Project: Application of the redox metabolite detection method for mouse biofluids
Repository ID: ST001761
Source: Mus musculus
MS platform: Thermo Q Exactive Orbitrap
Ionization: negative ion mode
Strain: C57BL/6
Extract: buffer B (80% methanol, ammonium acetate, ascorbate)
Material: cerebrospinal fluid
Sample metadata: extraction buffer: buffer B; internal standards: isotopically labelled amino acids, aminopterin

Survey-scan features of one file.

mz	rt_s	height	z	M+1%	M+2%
191.112	217	2.5e4	-	-	-
295.270	217	2.3e4	-	-	-
101.063	219	1.6e5	-	-	-
264.163	219	1.0e5	-	-	-
261.152	219	9.9e4	-	-	-
255.226	219	8.0e4	-	-	-
154.017	219	7.9e4	-	-	-
135.059	219	7.4e4	-	-	-
312.961	219	5.8e4	-	-	-
125.998	219	4.8e4	-	-	-
244.990	219	4.6e4	-	-	-
188.020	219	4.4e4	-	-	-
361.048	219	4.1e4	-	-	-
153.033	219	3.0e4	-	-	-
141.993	219	2.8e4	-	-	-
352.954	219	2.7e4	-	-	-
180.034	219	2.7e4	-	-	-
236.100	219	2.6e4	-	-	-
169.003	219	2.3e4	-	-	-
94.990	219	2.3e4	-	-	-
273.947	219	2.1e4	-	-	-
246.989	220	4.1e4	-	-	-
269.991	220	1.6e5	1	12	-
123.058	220	1.3e5	-	-	-
145.053	220	9.1e4	-	-	-
128.998	220	8.8e4	-	-	-
184.968	220	8.1e4	-	-	-
96.995	220	6.8e4	-	-	-
227.071	220	5.1e4	-	-	-
116.081	220	3.2e4	-	-	-
284.094	220	3.2e4	-	-	-
127.042	220	2.8e4	-	-	-
244.909	220	2.6e4	-	-	-
80.999	220	2.6e4	-	-	-
125.027	220	2.4e4	-	-	-
305.058	220	2.3e4	-	-	-
127.006	222	2.0e5	-	-	-
153.069	222	1.6e5	-	-	-
227.068	222	4.7e4	-	-	-
133.043	222	4.5e4	-	-	-
269.251	223	1.6e5	-	-	-
149.100	223	3.5e4	-	-	-
288.040	223	3.5e4	1	30	-
94.994	223	2.9e4	-	-	-
191.110	223	2.6e4	-	-	-
371.032	224	4.3e4	-	-	-
326.190	225	1.1e5	1	14	-
184.944	225	4.6e4	-	-	-
136.042	225	4.2e4	-	-	-
257.983	225	4.1e4	-	-	-
170.029	225	3.9e4	-	-	-
183.105	225	3.4e4	-	-	-
155.073	225	3.1e4	-	-	-
337.210	225	3.1e4	-	-	-
98.002	225	2.6e4	-	-	-
107.936	225	2.4e4	-	-	-
180.991	225	2.3e4	-	-	-
185.026	226	1.8e5	-	-	-
145.016	226	1.5e5	-	-	-
394.969	226	1.4e5	1	18	11
147.032	226	1.3e5	-	-	-
112.986	226	6.8e4	-	-	-
255.247	226	5.0e4	-	-	-
131.036	226	4.7e4	-	-	-
255.224	226	4.2e4	-	-	-
205.037	226	3.2e4	-	-	-
294.906	226	3.0e4	-	-	-
280.907	226	2.8e4	-	-	-
137.942	226	2.7e4	-	-	-
381.073	226	2.7e4	-	-	-
221.184	226	2.4e4	-	-	-
178.097	226	2.2e4	-	-	-
107.052	226	2.2e4	-	-	-
111.057	228	1.8e5	-	-	-
129.093	228	1.5e5	-	-	-
93.035	228	1.2e5	-	-	-
207.014	228	2.5e4	-	-	-
96.971	228	2.3e4	-	-	-
113.061	229	3.3e4	-	-	-
81.046	229	2.7e4	-	-	-
185.156	231	6.8e4	-	-	-
184.969	231	3.2e4	-	-	-
176.029	231	2.8e4	-	-	-
199.135	231	2.8e4	-	-	-
188.021	231	2.7e4	-	-	-
153.031	231	2.2e4	-	-	-
144.032	232	1.5e5	-	-	-
258.923	232	6.0e4	-	-	-
112.005	232	5.0e4	-	-	-
172.026	232	3.8e4	-	-	-
210.004	232	3.2e4	-	-	-
276.933	232	3.0e4	-	-	-
287.006	232	3.0e4	-	-	-
223.799	232	2.7e4	-	-	-
213.017	232	2.5e4	-	-	-
144.977	232	2.5e4	-	-	-
112.041	232	2.4e4	-	-	-
297.282	232	2.2e4	-	-	-
332.036	234	1.3e5	1	19	-
161.048	234	3.2e4	-	-	-
125.901	234	2.4e4	-	-	-
321.212	234	2.4e4	-	-	-
199.037	234	2.4e4	-	-	-
309.284	234	2.4e4	-	-	-
213.042	234	2.3e4	-	-	-
182.965	234	2.3e4	-	-	-
107.051	234	2.3e4	-	-	-
156.944	234	2.2e4	-	-	-
334.898	234	2.2e4	-	-	-
96.010	234	2.2e4	-	-	-
100.041	235	6.5e4	-	-	-
166.016	235	2.7e4	-	-	-
207.140	235	2.5e4	-	-	-
367.361	236	3.2e4	-	-	-
115.041	237	1.5e5	-	-	-
185.113	237	1.1e5	-	-	-
157.034	237	2.3e4	-	-	-
251.069	238	3.5e4	-	-	-
159.067	238	2.4e4	-	-	-
123.009	238	2.3e4	-	-	-
197.959	238	2.2e4	-	-	-
320.899	239	3.8e4	-	-	-
168.083	240	1.4e5	-	-	-
160.026	240	1.3e5	-	-	-
215.068	240	6.7e4	-	-	-
77.013	240	4.8e4	-	-	-
247.047	240	4.7e4	-	-	-
184.026	240	4.7e4	-	-	-
360.890	240	2.9e4	-	-	-
182.990	240	2.7e4	-	-	-
187.062	240	2.3e4	-	-	-
194.941	240	2.3e4	-	-	-
188.093	240	2.3e4	-	-	-
127.041	240	2.2e4	-	-	-
93.019	240	2.1e4	-	-	-
130.999	241	1.4e5	-	-	-
87.009	241	1.3e5	-	-	-
154.999	241	3.9e4	-	-	-
231.052	241	3.6e4	-	-	-
170.010	241	2.6e4	-	-	-
260.930	241	2.5e4	-	-	-
287.042	241	2.2e4	-	-	-
198.955	243	7.0e4	-	-	-
220.937	243	4.2e4	-	-	-
319.069	243	3.5e4	-	-	-
325.109	243	2.2e4	-	-	-
230.067	244	2.2e4	-	-	-
125.061	246	2.4e4	-	-	-
287.053	246	2.4e4	-	-	-
165.997	246	2.2e4	-	-	-
153.067	246	2.2e4	-	-	-
142.999	247	1.2e5	-	-	-
159.030	247	6.4e4	-	-	-
219.015	247	5.4e4	-	-	-
132.868	247	4.6e4	-	-	-
241.145	247	3.6e4	-	-	-
93.019	247	2.7e4	-	-	-
238.129	248	2.5e4	-	-	-
101.061	249	1.6e5	-	-	-
111.009	249	1.1e5	-	-	-
271.058	249	2.1e4	-	-	-
130.015	250	3.4e4	-	-	-
257.240	250	3.3e4	-	-	-
131.072	250	2.8e4	-	-	-
262.153	250	2.6e4	-	-	-
199.135	250	2.3e4	-	-	-
115.999	252	1.0e5	-	-	-
422.096	252	8.0e4	1	17	-
198.042	252	4.6e4	-	-	-
88.988	252	4.2e4	-	-	-
74.001	252	3.9e4	-	-	-
275.014	252	2.7e4	-	-	-
332.978	252	2.2e4	-	-	-
281.100	252	2.2e4	-	-	-
104.000	253	6.0e4	-	-	-
201.005	253	4.8e4	-	-	-
270.253	253	4.0e4	-	-	-
236.097	253	2.6e4	-	-	-
191.109	253	2.3e4	-	-	-
258.074	255	5.4e4	-	-	-
187.099	255	3.4e4	-	-	-
322.078	255	2.4e4	-	-	-
161.047	255	2.3e4	-	-	-
158.047	256	1.5e5	-	-	-
189.005	256	1.2e5	-	-	-
210.987	256	4.0e4	-	-	-
275.023	256	3.7e4	-	-	-
240.086	256	3.2e4	-	-	-
113.061	256	3.0e4	-	-	-
213.144	256	2.7e4	-	-	-
155.083	256	2.2e4	-	-	-
390.070	258	6.6e4	1	18	-
465.052	258	5.0e4	-	-	-
316.952	258	2.6e4	-	-	-
332.064	258	2.2e4	-	-	-
126.020	258	1.5e5	-	-	-
110.976	258	8.7e4	-	-	-
182.992	258	6.9e4	-	-	-
243.013	258	5.3e4	-	-	-
298.048	258	3.2e4	-	-	-
